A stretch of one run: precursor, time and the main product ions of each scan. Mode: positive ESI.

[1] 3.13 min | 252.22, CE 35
117.03;1 | 173.25;1 | 174.08;2 | 175.06;4 | 195.15;1 | 207.10;100 | 208.19;11

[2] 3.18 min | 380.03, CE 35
310.00;16 | 311.03;43 | 311.98;100 | 313.00;13

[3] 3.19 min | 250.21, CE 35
101.01;4 | 114.95;29 | 116.07;2 | 117.03;12 | 132.97;2 | 173.01;100 | 174.02;11 | 175.01;8 | 191.08;1 | 231.04;6

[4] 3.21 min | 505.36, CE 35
162.09;1 | 271.25;100 | 284.68;1 | 314.24;1 | 333.19;1 | 334.98;2 | 375.13;1 | 382.95;2 | 391.03;1 | 407.24;2 | 431.63;1 | 432.96;2 | 437.96;8 | 444.71;1 | 457.84;2 | 459.03;4 | 459.97;2 | 463.11;3 | 464.00;1 | 467.60;1 | 469.78;1 | 470.84;1 | 481.05;3 | 483.62;1 | 484.59;2 | 485.81;4 | 486.93;3 | 488.30;5

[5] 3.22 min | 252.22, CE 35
115.09;1 | 151.08;1 | 173.24;1 | 174.86;3 | 195.13;2 | 207.07;100 | 208.24;8 | 233.32;1

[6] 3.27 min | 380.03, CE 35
309.98;38 | 311.00;42 | 312.00;100 | 312.99;12

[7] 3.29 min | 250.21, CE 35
101.10;5 | 114.99;32 | 116.08;4 | 117.03;11 | 132.99;1 | 159.12;1 | 172.96;100 | 174.02;11 | 174.98;9 | 191.06;1 | 231.01;6

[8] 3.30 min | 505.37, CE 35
271.20;100 | 307.96;1 | 372.98;1 | 390.41;1 | 391.25;2 | 407.93;1 | 412.44;2 | 414.98;2 | 416.06;1 | 438.10;14 | 442.81;1 | 445.28;2 | 450.81;1 | 455.64;1 | 457.99;4 | 459.03;5 | 459.75;1 | 463.06;2 | 463.83;2 | 466.65;2 | 468.01;2 | 468.92;2 | 470.24;3 | 471.04;2 | 483.87;4 | 485.93;2 | 487.24;5 | 488.62;3

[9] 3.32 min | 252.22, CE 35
173.08;2 | 174.10;1 | 174.96;4 | 195.07;2 | 207.01;100 | 208.20;7 | 209.98;2 | 235.02;1

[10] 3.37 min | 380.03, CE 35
309.95;21 | 310.95;38 | 311.96;100 | 313.03;12

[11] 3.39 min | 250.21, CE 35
100.95;5 | 115.02;28 | 116.01;3 | 117.01;11 | 118.07;1 | 132.92;2 | 173.00;100 | 174.04;10 | 174.96;8 | 230.91;4

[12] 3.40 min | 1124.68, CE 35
767.66;1 | 863.50;2 | 864.32;2 | 898.49;1 | 994.56;7 | 995.59;4 | 996.62;2 | 1037.66;3 | 1038.64;3 | 1061.86;2 | 1065.63;100 | 1066.65;62 | 1067.61;24 | 1068.71;6 | 1095.60;4 | 1096.63;3 | 1105.66;26 | 1106.71;14 | 1107.68;6 | 1108.66;2

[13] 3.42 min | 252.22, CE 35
117.07;1 | 173.15;2 | 173.97;1 | 174.99;4 | 195.18;2 | 207.06;100 | 208.19;9 | 233.08;1 | 235.13;2

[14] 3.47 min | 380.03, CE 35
310.02;34 | 311.02;40 | 311.99;100 | 312.92;11

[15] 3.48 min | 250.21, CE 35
100.96;5 | 114.91;36 | 115.93;2 | 117.08;13 | 132.95;2 | 134.99;2 | 158.91;1 | 173.02;100 | 174.00;14 | 175.04;8 | 191.12;1 | 195.04;1 | 231.07;6

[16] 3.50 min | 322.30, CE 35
149.10;9 | 191.02;9 | 204.98;8 | 235.05;5 | 247.11;5 | 249.01;100 | 249.99;6 | 251.11;5 | 254.12;30 | 267.12;7 | 267.86;5 | 275.24;28 | 276.13;11 | 277.18;16 | 277.93;6 | 279.82;67 | 281.03;75 | 281.99;31 | 287.03;9 | 297.78;5 | 300.23;10 | 301.23;18 | 302.27;16 | 303.29;24 | 304.06;13 | 304.99;22 | 312.24;8 | 313.38;9

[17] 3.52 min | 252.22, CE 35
173.05;1 | 174.05;1 | 175.24;3 | 195.16;3 | 207.01;100 | 208.05;12 | 233.11;1 | 234.37;1

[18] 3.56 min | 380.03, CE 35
309.94;16 | 310.97;40 | 311.95;100 | 313.09;10

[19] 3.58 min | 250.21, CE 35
101.00;5 | 114.93;33 | 115.93;2 | 116.97;11 | 133.08;2 | 173.02;100 | 174.05;12 | 175.01;8 | 175.98;1 | 231.03;6

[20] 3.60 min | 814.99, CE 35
242.07;11 | 244.19;3 | 342.17;3 | 344.05;16 | 345.21;3 | 346.05;15 | 348.12;4 | 437.94;96 | 439.00;17 | 440.01;100 | 440.97;12 | 442.06;17 | 454.88;4 | 455.66;8 | 456.85;3 | 457.58;10 | 531.96;13 | 533.11;4 | 533.96;13 | 534.92;3 | 536.08;5 | 617.07;6 | 618.98;7 | 681.07;2 | 681.93;2 | 737.73;6 | 738.65;7 | 804.23;8

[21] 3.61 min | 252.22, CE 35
114.96;1 | 173.06;1 | 174.99;4 | 195.16;1 | 197.13;1 | 207.08;100 | 208.22;9

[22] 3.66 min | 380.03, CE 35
309.95;22 | 310.98;43 | 311.97;100 | 312.98;12

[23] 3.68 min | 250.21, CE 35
101.04;5 | 114.98;30 | 116.12;3 | 117.05;9 | 133.04;2 | 159.16;1 | 173.03;100 | 174.01;11 | 174.98;7 | 191.04;1 | 230.91;6 | 231.93;1

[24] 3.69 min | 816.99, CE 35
242.01;9 | 244.16;5 | 342.00;2 | 344.09;11 | 345.06;3 | 346.02;18 | 348.08;7 | 437.96;47 | 439.18;12 | 439.95;100 | 440.92;17 | 441.94;41 | 443.04;5 | 444.17;4 | 456.06;3 | 456.96;2 | 457.67;8 | 459.65;3 | 525.06;2 | 532.10;5 | 533.77;16 | 534.95;4 | 536.02;5 | 617.04;3 | 619.18;8 | 620.14;2 | 621.16;2 | 720.71;2

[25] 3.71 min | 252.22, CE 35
114.87;1 | 117.11;1 | 173.21;2 | 174.06;2 | 175.17;5 | 195.18;1 | 207.04;100 | 208.22;9

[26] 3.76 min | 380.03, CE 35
309.99;16 | 311.02;43 | 311.99;100 | 313.03;13

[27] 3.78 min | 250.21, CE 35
100.96;6 | 114.95;32 | 116.14;3 | 117.04;14 | 133.10;1 | 173.01;100 | 174.02;11 | 175.01;6 | 230.98;5 | 231.94;1

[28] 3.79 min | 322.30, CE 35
191.08;9 | 193.26;11 | 209.09;5 | 247.25;7 | 249.00;100 | 250.02;9 | 251.20;5 | 254.13;31 | 256.75;11 | 264.66;8 | 268.43;5 | 275.04;9 | 275.91;19 | 276.89;12 | 277.84;9 | 279.15;13 | 279.93;40 | 281.01;86 | 281.86;25 | 282.80;6 | 286.44;8 | 293.80;6 | 299.79;11 | 301.05;23 | 302.04;14 | 303.17;24 | 304.11;14 | 305.11;20

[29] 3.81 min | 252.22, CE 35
115.00;1 | 173.19;1 | 173.95;1 | 175.08;2 | 195.12;1 | 207.11;100 | 208.14;11 | 235.01;1

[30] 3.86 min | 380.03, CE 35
309.99;25 | 310.96;41 | 311.92;100 | 312.89;11

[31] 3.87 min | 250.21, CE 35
100.96;6 | 114.95;33 | 116.06;3 | 117.07;14 | 133.08;1 | 173.04;100 | 174.12;14 | 175.05;9 | 230.95;7 | 231.93;1

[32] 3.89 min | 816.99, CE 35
242.21;5 | 244.21;3 | 342.14;2 | 343.95;13 | 345.06;2 | 345.99;15 | 348.01;6 | 438.00;45 | 439.21;14 | 440.01;100 | 440.97;13 | 441.93;36 | 442.96;6 | 443.98;4 | 455.45;4 | 457.48;9 | 458.74;2 | 459.49;4 | 531.92;4 | 533.05;2 | 533.99;15 | 535.08;3 | 535.90;6 | 617.01;3 | 619.00;6 | 621.10;3 | 720.85;2 | 743.57;2

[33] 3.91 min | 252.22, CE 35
116.94;1 | 174.12;1 | 175.13;4 | 195.23;1 | 207.09;100 | 208.16;7

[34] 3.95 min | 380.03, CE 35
309.94;18 | 310.94;42 | 311.92;100 | 312.99;13

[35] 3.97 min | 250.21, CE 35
100.98;6 | 114.97;35 | 115.99;3 | 117.01;11 | 133.09;2 | 159.11;1 | 172.99;100 | 174.09;11 | 175.00;8 | 176.13;1 | 191.12;2 | 230.97;4

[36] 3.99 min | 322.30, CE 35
149.07;8 | 191.08;6 | 205.18;5 | 208.90;7 | 249.02;100 | 249.89;10 | 251.01;8 | 254.11;35 | 264.88;5 | 266.94;5 | 274.93;15 | 275.95;15 | 277.10;16 | 278.21;5 | 279.03;10 | 279.95;51 | 280.97;80 | 282.03;37 | 285.08;6 | 293.35;7 | 294.01;6 | 295.06;6 | 300.25;11 | 301.57;18 | 302.31;9 | 303.18;41 | 304.34;15 | 305.21;29

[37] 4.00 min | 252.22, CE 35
115.06;1 | 173.09;2 | 174.22;2 | 175.08;2 | 195.10;2 | 197.07;2 | 207.04;100 | 208.14;10 | 233.27;1

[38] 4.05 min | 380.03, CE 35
310.01;24 | 311.00;40 | 311.98;100 | 312.99;13

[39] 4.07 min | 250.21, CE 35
97.11;1 | 101.16;5 | 114.94;33 | 115.97;2 | 116.96;11 | 132.88;3 | 173.00;100 | 173.98;14 | 175.00;11 | 231.08;5

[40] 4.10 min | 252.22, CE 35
116.14;1 | 173.06;1 | 175.00;3 | 207.11;100 | 208.16;11 | 209.87;1 | 233.33;1 | 235.09;1

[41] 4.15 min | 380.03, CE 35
309.93;14 | 310.96;43 | 311.98;100 | 313.01;13

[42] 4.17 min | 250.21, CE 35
100.99;5 | 114.43;2 | 115.05;30 | 116.28;4 | 117.08;12 | 117.89;1 | 132.98;2 | 135.27;1 | 173.05;100 | 174.11;11 | 174.98;8 | 231.10;3

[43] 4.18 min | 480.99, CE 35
438.02;20 | 439.07;12 | 440.01;100 | 441.03;15 | 455.68;3 | 456.66;4 | 457.55;14 | 458.63;2

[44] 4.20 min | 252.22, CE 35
173.13;2 | 173.97;1 | 175.12;4 | 195.26;1 | 207.10;100 | 208.20;10 | 210.77;1 | 233.13;1

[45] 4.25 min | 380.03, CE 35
310.03;20 | 311.01;41 | 311.95;100 | 313.09;10

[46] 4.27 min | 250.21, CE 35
101.04;6 | 114.99;29 | 116.06;2 | 117.03;12 | 133.01;1 | 173.04;100 | 174.14;10 | 175.08;6 | 191.16;1 | 230.90;5

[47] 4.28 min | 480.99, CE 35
437.97;28 | 439.21;22 | 440.00;100 | 440.96;17 | 455.51;4 | 457.08;12 | 457.74;8 | 458.72;2

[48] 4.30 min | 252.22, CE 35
117.03;1 | 173.05;1 | 174.09;1 | 175.10;2 | 195.06;2 | 207.05;100 | 208.17;10 | 235.06;1

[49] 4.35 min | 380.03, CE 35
309.95;13 | 311.00;43 | 311.97;100 | 313.02;11

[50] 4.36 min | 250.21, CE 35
101.00;6 | 114.97;30 | 116.04;2 | 117.04;12 | 132.94;2 | 173.01;100 | 173.99;10 | 174.99;7 | 191.15;1 | 230.98;6

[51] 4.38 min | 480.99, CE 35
438.03;33 | 439.02;13 | 440.00;100 | 440.96;16 | 455.56;5 | 456.64;3 | 457.48;15 | 458.74;1

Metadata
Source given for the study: Lotus japonicus
Mass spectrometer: LTQ-FT (Thermo Fisher Scientific)
Sample: tissue: leaf; organism: Lotus japonicus; ecotype: B-129
Study: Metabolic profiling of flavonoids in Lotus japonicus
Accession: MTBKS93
